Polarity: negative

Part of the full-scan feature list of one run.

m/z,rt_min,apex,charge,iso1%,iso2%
234.820,15.60,2.4e1,-,-,-
874.650,15.60,1.8e1,-,-,-
889.703,15.61,5.8e1,1,45,-
208.829,15.61,2.6e1,-,-,-
144.921,15.61,2.0e1,-,-,-
127.871,15.61,1.7e1,-,-,-
199.850,15.62,5.2e1,-,-,-
904.690,15.62,4.3e1,-,-,-
467.319,15.62,4.1e1,-,-,-
671.516,15.62,1.8e1,-,-,-
886.696,15.62,1.8e1,-,-,-
669.513,15.63,5.6e1,-,-,-
1027.566,15.63,2.3e1,-,-,-
905.645,15.63,1.8e1,-,-,-
1026.542,15.64,3.2e1,-,-,-
925.230,15.64,1.8e1,-,-,-
395.254,15.65,2.8e1,-,-,-
113.925,15.65,2.1e1,-,-,-
737.548,15.65,1.2e1,-,-,-
125.873,15.65,1.1e1,-,-,-
201.800,15.66,1.1e1,-,-,-
885.653,15.67,4.4e1,-,-,-
452.341,15.67,2.4e1,-,-,-
184.864,15.67,1.4e1,-,-,-
699.489,15.68,3.1e1,-,-,-
1014.552,15.68,2.3e1,-,-,-
411.259,15.68,1.4e1,-,-,-
164.838,15.69,3.3e1,-,-,-
493.107,15.69,2.9e1,-,-,-
208.822,15.69,2.6e1,-,-,-
234.816,15.69,2.3e1,-,-,-
456.130,15.69,1.3e1,-,-,-
219.849,15.69,2.6e1,-,-,-
249.155,15.69,1.8e1,-,-,-
801.601,15.69,1.3e1,-,-,-
765.582,15.69,1.0e1,-,-,-
667.507,15.70,4.3e1,-,-,-
917.683,15.70,2.9e1,-,-,-
897.666,15.70,1.9e1,-,-,-
471.332,15.70,1.8e1,-,-,-
713.177,15.71,2.8e1,-,-,-
803.601,15.71,1.2e1,-,-,-
685.496,15.72,3.9e1,-,-,-
321.217,15.72,1.9e1,-,-,-
818.576,15.72,1.1e1,-,-,-
846.607,15.73,3.2e1,-,-,-
671.515,15.73,2.3e1,-,-,-
495.332,15.74,2.9e1,-,-,-
669.512,15.75,5.2e1,-,-,-
467.312,15.75,4.9e1,-,-,-
713.189,15.75,2.5e1,-,-,-
1024.583,15.75,1.6e1,-,-,-
118.922,15.75,1.5e1,-,-,-
221.841,15.75,2.6e1,-,-,-
114.934,15.75,2.2e1,-,-,-
118.899,15.75,1.9e1,-,-,-
125.871,15.75,1.8e1,-,-,-
306.750,15.75,1.4e1,-,-,-
641.402,15.76,1.4e1,-,-,-
453.320,15.77,2.5e1,-,-,-
775.435,15.77,1.4e1,-,-,-
831.621,15.78,3.4e1,-,-,-
900.663,15.78,3.1e1,-,-,-
628.455,15.78,2.2e1,-,-,-
919.668,15.78,1.7e1,-,-,-
497.099,15.78,1.6e1,-,-,-
509.326,15.79,4.5e1,-,-,-
1013.561,15.79,2.0e1,-,-,-
407.259,15.79,1.7e1,-,-,-
697.501,15.80,5.0e1,-,-,-
493.116,15.80,4.3e1,-,-,-
170.834,15.80,5.5e1,-,-,-
573.439,15.80,2.7e1,-,-,-
113.926,15.80,2.5e1,-,-,-
174.831,15.80,2.4e1,-,-,-
954.578,15.80,2.2e1,-,-,-
976.569,15.81,1.9e1,1,79,-
1041.588,15.81,1.6e1,-,-,-
496.103,15.82,5.5e1,-,-,-
355.158,15.82,4.6e1,-,-,-
293.177,15.82,3.7e1,-,-,-
931.662,15.82,3.5e1,-,-,-
255.234,15.82,2.6e1,-,-,-
779.625,15.82,2.3e1,-,-,-
725.535,15.82,2.0e1,-,-,-
943.653,15.82,1.8e1,-,-,-
442.151,15.82,1.7e1,-,-,-
136.891,15.83,5.4e1,-,-,-
199.804,15.83,5.2e1,-,-,-
1028.556,15.83,4.3e1,-,-,-
990.583,15.83,2.8e1,-,-,-
686.516,15.83,2.6e1,-,-,-
234.816,15.83,2.5e1,-,-,-
805.624,15.83,2.1e1,-,-,-
123.901,15.83,2.0e1,-,-,-
937.658,15.83,1.8e1,-,-,-
729.514,15.83,1.4e1,-,-,-
495.107,15.84,5.2e1,-,-,-
437.341,15.84,3.0e1,-,-,-
509.340,15.84,3.0e1,-,-,-
144.921,15.84,2.4e1,-,-,-
992.580,15.84,2.4e1,-,-,-
172.830,15.85,4.0e1,-,-,-
713.493,15.85,3.3e1,-,-,-
608.199,15.85,1.8e1,-,-,-
1056.525,15.85,1.3e1,-,-,-
929.691,15.86,4.8e1,1,80,-
699.498,15.86,3.1e1,-,-,-
482.330,15.86,2.0e1,-,-,-
433.332,15.86,1.5e1,-,-,-
1027.551,15.86,3.7e1,-,-,-
155.869,15.86,1.6e1,-,-,-
606.172,15.86,1.4e1,-,-,-
243.790,15.87,1.6e1,-,-,-
637.152,15.87,1.4e1,-,-,-
772.413,15.88,2.3e1,-,-,-
885.660,15.89,5.8e1,-,-,-
495.333,15.89,4.4e1,-,-,-
221.840,15.89,4.1e1,-,-,-
811.391,15.89,3.0e1,-,-,-
118.927,15.89,2.0e1,-,-,-
793.635,15.89,1.9e1,-,-,-
972.505,15.89,1.9e1,-,-,-
925.239,15.90,2.5e1,-,-,-
930.673,15.91,2.8e1,-,-,-
890.701,15.91,2.5e1,-,-,-
925.218,15.91,2.0e1,-,-,-
125.872,15.91,2.0e1,-,-,-
668.497,15.91,1.6e1,-,-,-
807.433,15.91,1.3e1,-,-,-
200.856,15.91,5.7e1,-,-,-
810.391,15.91,3.5e1,-,-,-
713.176,15.91,2.5e1,-,-,-
293.179,15.92,3.1e1,-,-,-
555.403,15.92,2.5e1,-,-,-
933.676,15.92,2.3e1,-,-,-
527.436,15.92,2.1e1,-,-,-
838.392,15.92,1.2e1,-,-,-
713.500,15.93,3.0e1,-,-,-
454.341,15.93,2.8e1,-,-,-
831.637,15.94,3.2e1,-,-,-
913.672,15.94,2.4e1,-,-,-
793.618,15.94,2.4e1,-,-,-
135.895,15.94,2.3e1,-,-,-
817.599,15.94,2.1e1,-,-,-
794.612,15.94,1.5e1,-,-,-
299.254,15.94,1.1e1,-,-,-
118.900,15.94,1.1e1,-,-,-
466.335,15.95,3.0e1,-,-,-
592.190,15.95,1.6e1,-,-,-
321.222,15.96,2.1e1,-,-,-
144.923,15.97,2.9e1,-,-,-
168.837,15.97,2.4e1,-,-,-
523.356,15.97,2.3e1,-,-,-
945.661,15.97,2.2e1,-,-,-
925.210,15.97,2.0e1,-,-,-
818.605,15.97,1.9e1,-,-,-
1012.559,15.97,2.9e1,-,-,-
713.188,15.97,2.7e1,-,-,-
911.665,15.97,2.3e1,-,-,-
241.790,15.97,1.8e1,-,-,-
976.583,15.97,1.4e1,-,-,-
669.505,15.99,5.7e1,-,-,-
899.674,15.99,4.6e1,-,-,-
293.177,15.99,2.9e1,-,-,-
872.669,15.99,2.2e1,-,-,-
101.929,16.00,3.0e1,-,-,-
452.333,16.00,2.2e1,-,-,-
493.115,16.00,1.4e1,-,-,-
483.323,16.00,1.4e1,-,-,-
500.372,16.00,1.2e1,-,-,-
1029.566,16.01,4.1e1,-,-,-
992.569,16.01,3.1e1,-,-,-
919.674,16.01,2.1e1,-,-,-
529.435,16.01,1.7e1,-,-,-
914.693,16.01,1.6e1,-,-,-
871.655,16.02,3.3e1,-,-,-
793.640,16.02,3.2e1,-,-,-
101.933,16.02,2.2e1,-,-,-
410.272,16.02,2.2e1,-,-,-
425.264,16.02,1.5e1,-,-,-
697.502,16.02,5.2e1,-,-,-
221.843,16.02,4.4e1,-,-,-
144.921,16.02,2.8e1,-,-,-
127.871,16.02,2.2e1,-,-,-
714.178,16.02,1.9e1,-,-,-
735.525,16.03,1.3e1,-,-,-
779.623,16.04,3.5e1,-,-,-
990.573,16.04,3.3e1,-,-,-
890.715,16.05,2.2e1,-,-,-
201.799,16.05,1.6e1,-,-,-
200.854,16.06,5.1e1,-,-,-
437.337,16.06,4.2e1,-,-,-
425.372,16.07,3.2e1,-,-,-
1021.728,16.07,1.7e1,-,-,-
629.415,16.07,1.4e1,-,-,-
805.619,16.07,1.4e1,-,-,-
199.850,16.08,4.4e1,-,-,-
325.183,16.08,2.7e1,-,-,-
782.356,16.08,2.7e1,-,-,-
